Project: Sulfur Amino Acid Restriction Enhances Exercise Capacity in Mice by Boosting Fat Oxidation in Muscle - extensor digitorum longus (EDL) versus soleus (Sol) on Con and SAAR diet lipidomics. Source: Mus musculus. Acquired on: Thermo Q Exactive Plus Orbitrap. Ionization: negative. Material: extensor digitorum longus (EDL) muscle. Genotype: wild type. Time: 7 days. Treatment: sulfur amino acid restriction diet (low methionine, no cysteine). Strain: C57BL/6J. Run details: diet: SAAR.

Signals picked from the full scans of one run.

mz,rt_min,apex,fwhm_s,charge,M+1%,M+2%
744.556,15.43,1.0e6,11,1,43,-
826.559,15.45,1.4e5,10,1,46,-
872.639,15.47,1.8e5,14,1,46,-
677.435,15.47,1.3e5,11,1,44,-
605.479,15.47,1.2e5,11,1,39,-
624.558,15.50,3.2e6,10,1,40,9
600.513,15.50,1.0e6,10,1,41,34
627.533,15.50,1.0e6,10,1,40,10
564.537,15.50,2.8e5,10,1,35,-
725.517,15.50,1.4e5,17,1,35,27
724.520,15.52,1.6e5,9,-,-,-
858.560,15.52,1.2e5,21,-,-,-
699.605,15.55,1.9e6,16,1,45,-
776.556,15.55,1.0e6,21,1,51,12
702.580,15.55,9.9e5,10,1,44,11
794.571,15.55,5.2e5,10,1,50,12
932.318,15.55,4.7e5,14,1,38,7
675.561,15.55,4.4e5,11,1,47,32
799.567,15.55,2.9e5,10,1,69,24
749.559,15.64,6.2e5,38,1,45,-
481.427,15.64,1.2e5,14,-,-,-
748.388,15.66,6.8e5,11,1,43,10
746.640,15.69,1.2e5,10,-,-,-
818.568,15.69,1.2e5,7,1,66,-
725.560,15.71,5.9e5,27,1,46,13
705.653,15.71,1.2e5,11,1,50,-
381.374,15.73,7.4e5,21,1,28,5
997.857,15.73,1.7e5,13,1,64,23
845.676,15.76,7.5e5,10,1,55,15
821.632,15.76,1.4e5,10,1,47,-
927.679,15.76,1.2e5,11,1,74,-
871.692,15.81,1.7e6,11,1,55,16
858.668,15.81,3.7e5,10,1,61,-
847.648,15.81,2.7e5,11,1,65,47
953.695,15.81,2.6e5,11,1,51,20
834.625,15.81,1.5e5,11,1,59,47
798.645,15.81,1.2e5,10,1,49,-
725.620,15.83,4.9e5,16,-,-,-
738.346,15.85,1.7e6,13,1,33,8
741.321,15.85,1.3e6,14,1,33,9
714.302,15.85,9.0e5,13,1,34,34
728.596,15.85,2.0e5,16,-,-,-
874.662,15.85,1.4e5,18,1,55,-
623.574,15.88,7.4e6,13,1,42,10
626.548,15.88,2.2e6,13,1,42,8
599.529,15.88,1.4e6,13,1,39,31
728.561,15.88,1.2e6,11,1,48,12
699.521,15.88,6.0e5,8,1,47,-
563.552,15.88,1.4e5,11,1,37,-
751.574,15.90,2.1e6,34,1,51,14
723.537,15.90,4.1e5,14,1,52,-
609.558,15.90,2.0e5,11,1,41,-
810.563,15.90,1.7e5,8,1,38,-
651.521,15.92,2.0e5,13,1,43,-
727.530,15.97,2.8e5,30,1,56,36
778.576,15.97,1.8e5,8,-,-,-
754.548,15.99,2.3e5,33,1,46,-
675.667,15.99,1.2e5,13,1,50,-
701.539,16.06,1.2e5,8,1,56,-
802.576,16.09,3.0e5,10,1,54,-
683.625,16.09,2.9e5,14,1,46,39
868.689,16.09,2.6e5,10,1,51,-
677.537,16.09,2.1e5,11,1,52,-
744.593,16.09,1.4e5,65,-,-,-
707.668,16.11,1.6e6,11,1,48,12
710.643,16.11,6.7e5,11,1,47,13
859.692,16.11,2.8e5,10,1,71,26
395.390,16.18,1.2e6,13,1,30,6
997.855,16.18,3.0e5,14,1,63,19
973.810,16.18,1.3e5,13,1,66,49
807.632,16.23,1.8e5,20,1,54,30
727.637,16.25,9.4e6,13,1,52,14
730.612,16.25,3.5e6,13,1,50,12
703.593,16.25,1.6e6,11,1,47,33
827.598,16.25,9.6e5,11,1,65,24
713.621,16.25,2.4e5,13,1,47,-
923.854,16.25,1.2e5,14,1,65,-
627.521,16.28,2.6e5,13,1,36,-
201.802,16.30,1.9e5,258,-,-,-
776.418,16.39,8.3e5,11,1,40,10
653.537,16.39,3.6e5,13,1,45,-
849.663,16.44,1.3e5,10,1,59,49
873.707,16.46,7.3e5,10,1,57,16
886.699,16.51,6.7e5,10,1,57,18
862.655,16.51,3.9e5,10,1,51,42
826.676,16.51,1.7e5,10,1,69,-
704.622,16.51,1.2e5,10,-,-,-
889.673,16.51,1.1e5,10,1,58,-
769.351,16.56,2.5e6,13,1,36,10
742.333,16.56,1.5e6,13,1,34,37
409.405,16.56,3.6e5,20,1,34,-
766.377,16.58,3.9e6,11,1,36,9
962.596,16.58,1.2e5,13,1,51,-
651.605,16.61,3.5e6,13,1,43,10
654.580,16.61,7.2e5,11,1,40,9
627.560,16.61,4.3e5,14,1,45,32
679.553,16.61,2.5e5,14,1,42,-
981.873,16.63,1.3e5,13,1,66,-
703.553,16.65,2.3e5,10,1,53,-
870.705,16.70,4.0e5,10,1,60,15
846.661,16.70,1.9e5,8,1,62,41
735.696,16.75,1.6e5,11,1,50,-
700.618,16.79,1.4e5,10,-,-,-
755.668,16.89,9.9e5,14,1,56,16
758.644,16.89,2.5e5,11,-,-,-
680.620,16.94,3.5e5,10,1,40,-
423.421,16.96,6.8e5,13,1,32,-
706.637,16.98,7.0e5,10,1,49,14
655.552,16.98,1.9e5,14,1,41,-
683.593,16.98,1.8e5,11,1,38,-
709.611,16.98,1.3e5,8,1,37,-
529.462,17.01,1.5e5,11,1,36,-
449.437,17.01,1.1e5,11,1,30,-
804.449,17.05,8.6e5,13,1,42,11
797.383,17.22,3.3e6,13,1,37,10
894.370,17.22,1.9e5,14,1,54,-
990.628,17.22,1.8e5,14,1,58,-
794.409,17.24,7.0e6,13,1,39,10
770.364,17.24,1.6e6,13,1,39,39
694.637,17.24,3.1e5,10,-,-,-
679.637,17.27,2.1e5,18,1,47,-
437.436,17.29,2.4e5,13,1,28,-
708.650,17.52,5.0e5,10,1,52,-
683.584,17.62,2.2e5,8,1,29,-
451.452,17.64,5.0e5,15,1,32,-
477.468,17.64,1.5e5,13,-,-,-
832.480,17.66,7.2e5,11,1,43,14
710.669,17.71,1.3e5,13,1,64,-
760.294,17.73,1.2e5,28,-,-,-
754.695,17.76,1.2e5,14,1,64,-
801.808,17.78,1.4e5,20,1,71,-
822.440,17.80,1.0e7,13,1,43,12
922.401,17.80,2.5e5,13,1,48,20
825.413,17.83,2.8e6,13,1,38,12
798.395,17.83,1.4e6,13,1,40,42
577.593,17.85,1.2e5,41,1,37,-
808.424,17.85,1.2e5,17,1,45,-
465.468,17.97,1.6e5,18,1,37,-
860.513,18.20,4.6e5,13,1,49,15
981.860,18.20,3.1e5,14,1,73,-
782.724,18.20,1.9e5,14,1,49,-
479.484,18.27,3.9e5,11,1,35,-
843.854,18.27,1.3e5,15,1,50,-
738.698,18.27,1.3e5,13,-,-,-
950.433,18.32,2.2e5,14,1,58,26
850.472,18.34,9.7e6,13,1,44,12
853.444,18.34,1.9e6,13,1,42,12
826.426,18.34,9.6e5,13,1,41,35
760.283,18.39,1.3e5,13,1,44,-
796.739,18.48,1.3e5,11,1,58,-
989.923,18.51,1.3e5,11,1,72,-
493.499,18.53,1.2e5,20,1,44,-
760.284,18.60,1.5e5,14,-,-,-
794.622,18.62,2.5e5,8,1,59,-
888.543,18.65,3.1e5,13,1,44,-
766.729,18.67,1.9e5,10,1,57,-
810.756,18.67,1.8e5,11,1,55,-
854.457,18.79,5.6e5,13,1,45,45
878.503,18.81,7.9e6,10,1,46,13
881.475,18.81,1.1e6,11,1,46,13
507.515,18.81,3.0e5,11,1,41,-
978.464,18.81,2.1e5,10,1,57,-
760.311,18.81,1.3e5,24,-,-,-
794.761,19.09,1.8e5,11,1,45,-
916.574,19.09,1.5e5,13,1,46,-
987.787,19.16,2.0e5,15,1,61,-
909.504,19.21,4.5e5,10,1,59,20
882.489,19.21,2.5e5,13,1,48,44
758.956,19.21,1.8e5,14,-,-,-
777.615,19.21,1.6e5,115,-,-,-
906.534,19.23,4.6e6,11,1,47,15
989.757,19.23,1.2e5,17,1,62,-
535.546,19.25,1.3e5,14,-,-,-
967.762,19.39,1.2e5,48,-,-,-
989.802,19.44,4.2e5,15,1,61,-
991.768,19.46,1.9e5,18,1,90,-
937.534,19.60,1.3e5,10,-,-,-
934.565,19.63,2.1e6,11,1,52,17
758.964,19.63,1.9e5,42,1,57,-
889.705,19.70,2.1e5,13,1,85,44
915.722,19.79,2.7e5,10,1,82,56
760.309,19.79,1.8e5,21,1,48,-
760.284,19.81,1.9e5,22,1,53,-
758.945,19.81,1.8e5,38,1,46,-
891.722,20.00,2.1e5,10,1,63,44
962.596,20.07,8.5e5,13,1,56,17
917.737,20.09,2.8e5,10,1,72,52
990.628,20.54,3.2e5,13,1,50,17
